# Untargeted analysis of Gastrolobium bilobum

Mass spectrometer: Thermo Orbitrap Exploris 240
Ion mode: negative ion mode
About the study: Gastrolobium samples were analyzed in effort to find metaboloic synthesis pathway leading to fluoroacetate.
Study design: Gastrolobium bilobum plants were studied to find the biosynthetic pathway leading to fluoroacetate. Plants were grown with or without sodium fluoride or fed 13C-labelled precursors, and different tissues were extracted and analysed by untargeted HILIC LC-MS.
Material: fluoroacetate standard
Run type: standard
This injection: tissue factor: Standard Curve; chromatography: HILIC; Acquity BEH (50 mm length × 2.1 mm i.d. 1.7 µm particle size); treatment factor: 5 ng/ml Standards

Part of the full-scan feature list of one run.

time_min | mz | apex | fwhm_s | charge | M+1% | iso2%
3.10 | 470.8378 | 2.9e4 | 1 | - | - | -
3.11 | 144.8943 | 4.0e4 | 2 | - | - | -
3.11 | 194.9887 | 3.2e4 | 5 | - | - | -
3.11 | 192.9284 | 3.2e4 | 2 | - | - | -
3.11 | 218.9651 | 4.1e4 | 7 | - | - | -
3.11 | 258.9510 | 2.5e4 | 1 | - | - | -
3.11 | 340.8357 | 9.5e4 | 12 | - | - | -
3.11 | 182.9776 | 7.4e4 | 1 | - | - | -
3.11 | 400.8566 | 3.7e4 | 2 | - | - | -
3.12 | 362.8748 | 2.9e4 | 3 | - | - | -
3.12 | 384.8461 | 4.8e4 | 8 | - | - | -
3.12 | 408.8232 | 1.1e5 | 17 | - | - | -
3.12 | 126.9050 | 4.3e4 | 6 | - | - | -
3.12 | 280.9381 | 2.4e4 | 2 | - | - | -
3.13 | 68.0016 | 1.1e5 | 2 | - | - | -
3.13 | 100.9049 | 4.8e4 | 4 | - | - | -
3.13 | 121.0394 | 3.7e4 | 4 | - | - | -
3.13 | 57.9757 | 2.3e4 | 2 | - | - | -
3.13 | 162.8933 | 3.3e4 | 2 | - | - | -
3.13 | 236.7592 | 2.4e4 | 1 | - | - | -
3.13 | 203.0751 | 2.3e4 | 1 | - | - | -
3.13 | 68.9959 | 8.8e4 | 1 | - | - | -
3.13 | 337.8609 | 3.0e4 | 5 | - | - | -
3.13 | 338.8596 | 3.1e4 | 4 | - | - | -
3.14 | 79.0176 | 4.0e4 | 2 | - | - | -
3.14 | 311.1686 | 2.7e4 | 2 | - | - | -
3.14 | 96.0203 | 4.4e4 | 6 | - | - | -
3.14 | 330.8070 | 4.3e4 | 7 | - | - | -
3.14 | 470.8378 | 3.6e4 | 4 | - | - | -
3.14 | 264.8818 | 5.6e4 | 10 | - | - | -
3.14 | 250.8840 | 2.4e4 | 2 | - | - | -
3.15 | 227.0565 | 6.2e4 | 7 | - | - | -
3.15 | 187.9418 | 3.5e4 | 3 | - | - | -
3.15 | 116.9286 | 3.0e4 | 2 | - | - | -
3.15 | 68.9959 | 9.5e4 | 1 | - | - | -
3.15 | 82.0285 | 2.5e4 | 3 | - | - | -
3.15 | 462.8051 | 5.3e4 | 9 | - | - | -
3.15 | 238.8701 | 3.2e4 | 2 | - | - | -
3.16 | 224.8035 | 5.4e4 | 6 | - | - | -
3.16 | 387.8422 | 3.2e4 | 2 | - | - | -
3.16 | 178.9042 | 2.5e4 | 3 | - | - | -
3.16 | 112.9993 | 3.9e4 | 4 | - | - | -
3.16 | 310.8577 | 3.0e4 | 1 | - | - | -
3.16 | 398.7943 | 2.3e4 | 2 | - | - | -
3.17 | 164.9281 | 3.0e4 | 1 | - | - | -
3.17 | 238.9317 | 2.9e4 | 1 | - | - | -
3.17 | 138.9068 | 3.7e4 | 2 | - | - | -
3.17 | 199.0069 | 2.7e4 | 2 | - | - | -
3.17 | 234.8721 | 2.7e4 | 1 | - | - | -
3.17 | 332.8694 | 5.7e4 | 11 | - | - | -
3.18 | 144.9919 | 3.7e4 | 2 | - | - | -
3.18 | 226.9661 | 3.1e4 | 1 | - | - | -
3.18 | 227.0605 | 4.9e4 | 2 | - | - | -
3.18 | 271.1663 | 3.6e4 | 5 | - | - | -
3.18 | 395.8936 | 3.4e4 | 4 | - | - | -
3.18 | 190.8424 | 2.9e4 | 1 | - | - | -
3.18 | 191.8551 | 2.7e4 | 3 | - | - | -
3.18 | 410.8646 | 4.6e4 | 16 | - | - | -
3.18 | 200.9866 | 2.9e4 | 2 | - | - | -
3.18 | 250.8841 | 2.8e4 | 1 | - | - | -
3.18 | 68.9959 | 9.6e4 | 3 | - | - | -
3.18 | 118.0159 | 3.0e4 | 2 | - | - | -
3.18 | 378.8097 | 2.8e4 | 2 | - | - | -
3.18 | 187.9416 | 2.6e4 | 1 | - | - | -
3.19 | 256.9206 | 4.4e4 | 12 | - | - | -
3.19 | 184.9843 | 2.7e4 | 1 | - | - | -
3.19 | 362.8750 | 2.6e4 | 2 | - | - | -
3.19 | 203.0739 | 3.1e4 | 3 | - | - | -
3.19 | 489.8236 | 2.6e4 | 1 | - | - | -
3.19 | 80.0016 | 6.4e4 | 1 | - | - | -
3.20 | 79.0176 | 3.9e4 | 2 | - | - | -
3.20 | 237.8711 | 3.3e4 | 1 | - | - | -
3.20 | 210.8842 | 2.9e4 | 1 | - | - | -
3.20 | 334.8637 | 3.3e4 | 1 | - | - | -
3.20 | 182.9800 | 6.4e4 | 1 | - | - | -
3.20 | 82.9719 | 4.7e4 | 3 | - | - | -
3.20 | 232.9322 | 4.3e4 | 3 | - | - | -
3.20 | 324.9081 | 3.8e4 | 17 | - | - | -
3.20 | 330.8071 | 3.6e4 | 3 | - | - | -
3.21 | 135.0425 | 4.4e4 | 4 | - | - | -
3.21 | 147.0187 | 4.0e4 | 1 | - | - | -
3.21 | 161.8846 | 2.4e4 | 2 | - | - | -
3.21 | 93.0206 | 1.4e5 | 1 | - | - | -
3.21 | 96.0204 | 4.2e4 | 4 | - | - | -
3.21 | 256.9206 | 3.8e4 | 12 | - | - | -
3.21 | 200.9864 | 3.3e4 | 7 | - | - | -
3.21 | 325.1843 | 2.6e4 | 2 | - | - | -
3.21 | 160.0377 | 2.4e4 | 1 | - | - | -
3.21 | 400.8567 | 4.1e4 | 9 | - | - | -
3.21 | 395.8939 | 3.1e4 | 1 | - | - | -
3.22 | 68.9959 | 8.0e4 | 2 | - | - | -
3.22 | 88.0040 | 2.8e4 | 3 | - | - | -
3.22 | 474.8343 | 2.5e4 | 1 | - | - | -
3.22 | 120.0316 | 1.7e5 | 3 | - | - | -
3.22 | 227.0610 | 4.3e4 | 2 | - | - | -
3.22 | 332.9221 | 2.5e4 | 1 | - | - | -
3.22 | 82.0285 | 2.5e4 | 2 | - | - | -
3.22 | 177.0921 | 3.0e4 | 2 | - | - | -
3.22 | 310.9310 | 1.1e5 | 15 | - | - | -
3.22 | 479.8685 | 3.0e4 | 1 | - | - | -
3.23 | 248.8871 | 8.5e4 | 18 | - | - | -
3.23 | 378.9184 | 6.1e4 | 11 | - | - | -
3.23 | 227.0538 | 4.4e4 | 2 | - | - | -
3.23 | 191.9463 | 3.2e4 | 5 | - | - | -
3.23 | 191.0197 | 3.2e4 | 4 | - | - | -
3.23 | 489.8233 | 2.7e4 | 1 | - | - | -
3.23 | 191.9321 | 4.0e4 | 5 | - | - | -
3.23 | 367.9067 | 3.4e4 | 8 | - | - | -
3.23 | 182.9799 | 5.3e4 | 2 | - | - | -
3.23 | 194.9243 | 2.5e4 | 2 | - | - | -
3.24 | 101.9809 | 5.1e4 | 3 | - | - | -
3.24 | 182.9777 | 6.4e4 | 12 | - | - | -
3.24 | 325.1844 | 3.2e4 | 2 | - | - | -
3.24 | 234.8721 | 2.9e4 | 1 | - | - | -
3.24 | 182.9846 | 1.5e5 | 1 | - | - | -
3.24 | 227.0575 | 5.5e4 | 2 | - | - | -
3.24 | 237.8712 | 4.1e4 | 3 | - | - | -
3.24 | 226.9661 | 3.2e4 | 3 | - | - | -
3.24 | 68.9959 | 9.3e4 | 4 | - | - | -
3.24 | 112.9993 | 3.9e4 | 5 | - | - | -
3.24 | 392.8955 | 3.5e4 | 4 | - | - | -
3.25 | 113.9889 | 1.1e5 | 30 | - | - | -
3.25 | 100.9048 | 2.9e4 | 5 | - | - | -
3.25 | 199.0068 | 2.9e4 | 2 | - | - | -
3.25 | 112.0153 | 2.3e4 | 1 | - | - | -
3.25 | 275.9062 | 8.2e4 | 5 | - | - | -
3.25 | 114.9899 | 3.2e4 | 6 | - | - | -
3.26 | 395.8937 | 3.3e4 | 9 | - | - | -
3.26 | 79.0176 | 3.2e4 | 6 | - | - | -
3.26 | 489.8230 | 3.0e4 | 1 | - | - | -
3.26 | 240.9289 | 2.9e4 | 2 | - | - | -
3.26 | 530.8656 | 5.0e4 | 11 | - | - | -
3.26 | 259.9187 | 3.2e4 | 11 | - | - | -
3.26 | 226.9661 | 3.1e4 | 1 | - | - | -
3.26 | 462.8782 | 1.0e5 | 16 | - | - | -
3.26 | 342.8772 | 4.5e4 | 6 | - | - | -
3.27 | 161.8847 | 3.0e4 | 2 | - | - | -
3.27 | 239.8713 | 2.9e4 | 2 | - | - | -
3.27 | 199.0068 | 2.6e4 | 2 | - | - | -
3.27 | 327.9061 | 4.5e4 | 3 | - | - | -
3.27 | 318.8721 | 4.1e4 | 13 | - | - | -
3.27 | 340.8357 | 3.2e4 | 1 | - | - | -
3.27 | 178.8152 | 3.2e4 | 2 | - | - | -
3.27 | 96.0204 | 3.2e4 | 1 | - | - | -
3.27 | 100.9048 | 3.1e4 | 3 | - | - | -
3.27 | 144.9433 | 2.9e4 | 3 | - | - | -
3.27 | 203.0752 | 2.8e4 | 2 | - | - | -
3.27 | 446.9057 | 2.7e4 | 2 | - | - | -
3.27 | 121.0393 | 2.5e4 | 1 | - | - | -
3.28 | 82.9719 | 4.1e4 | 5 | - | - | -
3.28 | 262.9760 | 2.6e4 | 1 | - | - | -
3.28 | 194.9242 | 2.4e4 | 1 | - | - | -
3.28 | 343.8935 | 8.4e4 | 14 | - | - | -
3.28 | 164.9570 | 5.7e4 | 5 | - | - | -
3.28 | 148.9701 | 3.1e4 | 2 | - | - | -
3.28 | 325.1846 | 2.9e4 | 1 | - | - | -
3.28 | 182.9989 | 5.7e4 | 1 | - | - | -
3.28 | 316.8746 | 1.1e5 | 15 | - | - | -
3.28 | 264.9344 | 3.1e4 | 4 | - | - | -
3.28 | 271.1661 | 2.6e4 | 1 | - | - | -
3.29 | 163.9857 | 2.3e4 | 2 | - | - | -
3.29 | 68.9958 | 8.5e4 | 3 | - | - | -
3.30 | 260.9164 | 3.2e4 | 3 | - | - | -
3.30 | 144.9433 | 2.4e4 | 1 | - | - | -
3.30 | 436.8788 | 5.6e4 | 10 | - | - | -
3.30 | 346.9787 | 3.4e4 | 1 | - | - | -
3.30 | 178.9041 | 2.6e4 | 1 | - | - | -
3.30 | 227.0571 | 6.0e4 | 1 | - | - | -
3.30 | 135.0425 | 3.3e4 | 3 | - | - | -
3.30 | 474.8343 | 2.7e4 | 2 | - | - | -
3.30 | 297.1531 | 2.6e4 | 4 | - | - | -
3.31 | 191.9463 | 3.0e4 | 3 | - | - | -
3.31 | 182.9846 | 1.2e5 | 1 | - | - | -
3.31 | 452.8496 | 3.9e4 | 6 | - | - | -
3.31 | 118.0159 | 2.9e4 | 2 | - | - | -
3.31 | 271.1663 | 2.7e4 | 4 | - | - | -
3.31 | 112.9993 | 3.6e4 | 15 | - | - | -
3.31 | 340.8360 | 2.6e4 | 1 | - | - | -
3.31 | 144.9775 | 2.5e4 | 3 | - | - | -
3.32 | 234.8722 | 3.8e4 | 4 | - | - | -
3.32 | 396.8918 | 3.1e4 | 2 | - | - | -
3.32 | 227.0530 | 3.0e4 | 1 | - | - | -
3.32 | 227.0605 | 3.9e4 | 1 | - | - | -
3.32 | 96.0203 | 4.7e4 | 2 | - | - | -
3.32 | 144.9919 | 3.7e4 | 4 | - | - | -
3.32 | 84.9907 | 3.0e4 | 2 | - | - | -
3.32 | 199.0068 | 2.5e4 | 2 | - | - | -
3.33 | 191.9320 | 3.1e4 | 4 | - | - | -
3.33 | 230.7662 | 2.7e4 | 1 | - | - | -
3.33 | 232.9445 | 5.9e4 | 13 | - | - | -
3.33 | 194.9244 | 2.9e4 | 3 | - | - | -
3.33 | 400.9092 | 2.5e4 | 3 | - | - | -
3.33 | 400.8569 | 3.5e4 | 3 | - | - | -
3.33 | 200.9863 | 2.9e4 | 2 | - | - | -
3.33 | 250.8842 | 2.8e4 | 5 | - | - | -
3.33 | 376.8128 | 2.5e4 | 2 | - | - | -
3.34 | 87.0087 | 1.1e5 | 15 | - | - | -
3.34 | 227.0545 | 5.0e4 | 1 | - | - | -
3.34 | 236.8305 | 2.5e4 | 3 | - | - | -
3.34 | 155.8742 | 1.2e5 | 19 | - | - | -
